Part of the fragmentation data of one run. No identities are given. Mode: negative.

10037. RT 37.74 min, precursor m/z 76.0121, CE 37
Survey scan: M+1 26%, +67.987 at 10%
[76.0123, 100]
[52.9003, 16]

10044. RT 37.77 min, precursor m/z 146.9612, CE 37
[125.3423, 77]
[99.3007, 88]
[95.7440, 94]
[89.0090, 79]
[86.8622, 79]
[72.6914, 81]
[72.4961, 100]
[56.0946, 79]
[53.5342, 77]
[51.8719, 89]

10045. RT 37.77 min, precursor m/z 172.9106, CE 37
[154.9476, 29]
[89.9100, 2]
[75.0088, 100]
[51.9553, 2]

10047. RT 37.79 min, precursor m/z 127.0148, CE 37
[126.9051, 100]

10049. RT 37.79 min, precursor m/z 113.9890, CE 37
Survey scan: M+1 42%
[111.1427, 100]
[102.8279, 81]
[75.2035, 83]

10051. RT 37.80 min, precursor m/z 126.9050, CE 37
[126.9051, 100]

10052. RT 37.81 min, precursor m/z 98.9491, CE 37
[98.9492, 100]
[85.3683, 2]
[75.6996, 3]
[73.3062, 3]
[51.6333, 3]

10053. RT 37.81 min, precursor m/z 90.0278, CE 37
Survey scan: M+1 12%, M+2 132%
[90.0277, 100]
[51.9755, 60]

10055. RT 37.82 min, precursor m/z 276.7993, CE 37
[276.7997, 100]
[262.2057, 3]
[126.9051, 100]

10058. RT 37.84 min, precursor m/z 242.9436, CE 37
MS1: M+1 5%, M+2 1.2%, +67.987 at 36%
[174.9563, 100]
[146.9616, 85]
[118.9661, 14]
[94.9928, 6]

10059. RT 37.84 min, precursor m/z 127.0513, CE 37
[127.0483, 1]
[126.9051, 100]

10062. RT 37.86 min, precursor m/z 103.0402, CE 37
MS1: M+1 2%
[81.3819, 75]
[80.4526, 95]
[60.1391, 91]
[56.8017, 83]
[52.0739, 100]

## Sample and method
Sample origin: Mus musculus
Acquired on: Thermo Q Exactive Plus Orbitrap
Study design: Primary hepatocytes from GLS2 knockout and wild-type mice were compared after a glutamine-free period and 60 min of glutamine resupply. The aim was to find metabolite features altered by GLS2 loss and to test a retention time prediction model for identifying them.
Material: primary hepatocytes
Genotype: GLS2 knockout
Time: 60 min after glutamine
Treatment: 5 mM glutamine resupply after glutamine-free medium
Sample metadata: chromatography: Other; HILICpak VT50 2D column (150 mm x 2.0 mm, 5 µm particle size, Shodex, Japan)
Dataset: GLS2KO vs WT mouse hepatocytes
